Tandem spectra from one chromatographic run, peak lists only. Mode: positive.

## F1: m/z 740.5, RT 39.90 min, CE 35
| mz | Relative intensity |
| ----- | ----- |
| 597.5 | 100 |
| 598.5 | 42 |
| 599.5 | 10 |

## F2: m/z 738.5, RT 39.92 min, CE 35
| mz | Relative intensity |
| ----- | ----- |
| 597.5 | 100 |
| 598.5 | 32 |

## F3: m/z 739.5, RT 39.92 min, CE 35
| mz | Relative intensity |
| ----- | ----- |
| 597.5 | 100 |
| 598.5 | 37 |
| 599.4 | 5 |

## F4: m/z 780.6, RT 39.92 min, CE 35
| mz | Relative intensity |
| ----- | ----- |
| 276.4 | 20 |
| 335.2 | 26 |
| 351.3 | 13 |
| 418.3 | 17 |
| 467.7 | 18 |
| 500.5 | 31 |
| 502.5 | 84 |
| 503.5 | 27 |
| 518.4 | 15 |
| 520.4 | 100 |
| 595.5 | 76 |
| 596.3 | 19 |
| 601.8 | 54 |
| 622.7 | 23 |
| 639.0 | 22 |
| 647.2 | 15 |
| 665.3 | 35 |
| 669.9 | 16 |
| 683.9 | 40 |
| 700.4 | 19 |
| 730.9 | 18 |
| 733.4 | 24 |
| 738.4 | 31 |
| 744.4 | 66 |
| 760.4 | 14 |
| 761.1 | 43 |
| 763.1 | 84 |
| 766.1 | 68 |

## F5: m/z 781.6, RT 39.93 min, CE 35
| mz | Relative intensity |
| ----- | ----- |
| 317.2 | 20 |
| 349.3 | 9 |
| 500.3 | 100 |
| 501.4 | 53 |
| 502.4 | 81 |
| 519.3 | 17 |
| 520.4 | 38 |
| 547.0 | 11 |
| 566.7 | 19 |
| 570.7 | 9 |
| 583.8 | 10 |
| 595.3 | 99 |
| 596.5 | 71 |
| 597.6 | 34 |
| 598.2 | 39 |
| 602.7 | 5 |
| 639.4 | 25 |
| 644.1 | 16 |
| 646.4 | 10 |
| 650.6 | 13 |
| 660.6 | 18 |
| 669.4 | 7 |
| 697.5 | 16 |
| 702.4 | 9 |
| 710.5 | 18 |
| 745.5 | 18 |
| 761.1 | 10 |
| 763.3 | 38 |

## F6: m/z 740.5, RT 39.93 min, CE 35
| mz | Relative intensity |
| ----- | ----- |
| 597.5 | 100 |
| 598.5 | 44 |
| 599.5 | 12 |

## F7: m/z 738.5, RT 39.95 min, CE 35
| mz | Relative intensity |
| ----- | ----- |
| 597.5 | 100 |
| 598.5 | 33 |

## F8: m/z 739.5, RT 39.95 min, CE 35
| mz | Relative intensity |
| ----- | ----- |
| 597.5 | 100 |
| 598.4 | 38 |
| 599.5 | 8 |

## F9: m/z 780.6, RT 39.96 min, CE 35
| mz | Relative intensity |
| ----- | ----- |
| 467.6 | 50 |
| 485.8 | 20 |
| 493.4 | 45 |
| 500.6 | 60 |
| 502.4 | 97 |
| 503.5 | 45 |
| 521.4 | 38 |
| 524.6 | 15 |
| 549.2 | 35 |
| 553.5 | 86 |
| 589.6 | 25 |
| 595.6 | 98 |
| 596.5 | 50 |
| 597.6 | 27 |
| 598.8 | 44 |
| 615.6 | 26 |
| 639.4 | 67 |
| 666.3 | 50 |
| 669.5 | 17 |
| 681.4 | 28 |
| 683.6 | 20 |
| 700.0 | 20 |
| 701.6 | 31 |
| 703.2 | 32 |
| 735.6 | 59 |
| 760.2 | 15 |
| 761.2 | 100 |
| 762.4 | 19 |

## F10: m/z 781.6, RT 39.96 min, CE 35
| mz | Relative intensity |
| ----- | ----- |
| 313.4 | 19 |
| 453.7 | 22 |
| 474.5 | 18 |
| 500.6 | 31 |
| 501.5 | 35 |
| 502.6 | 84 |
| 518.3 | 100 |
| 519.1 | 25 |
| 520.4 | 54 |
| 521.2 | 20 |
| 564.4 | 17 |
| 591.7 | 18 |
| 595.4 | 89 |
| 596.2 | 21 |
| 596.8 | 52 |
| 603.0 | 22 |
| 628.6 | 15 |
| 639.4 | 33 |
| 640.5 | 18 |
| 667.4 | 15 |
| 669.5 | 35 |
| 722.5 | 14 |
| 733.4 | 15 |
| 750.5 | 59 |
| 761.6 | 75 |
| 762.4 | 48 |
| 763.6 | 51 |
| 765.3 | 36 |

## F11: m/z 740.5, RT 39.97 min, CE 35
| mz | Relative intensity |
| ----- | ----- |
| 597.5 | 100 |
| 598.5 | 41 |
| 599.5 | 10 |

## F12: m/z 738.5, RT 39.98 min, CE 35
| mz | Relative intensity |
| ----- | ----- |
| 597.5 | 100 |
| 598.5 | 34 |

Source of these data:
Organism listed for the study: Glycine max
Acquired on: LTQ-FT (Thermo Fisher Scientific)
Run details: cultivar: Tanbakuro; organism: Glycine max; tissue: green seed
Project: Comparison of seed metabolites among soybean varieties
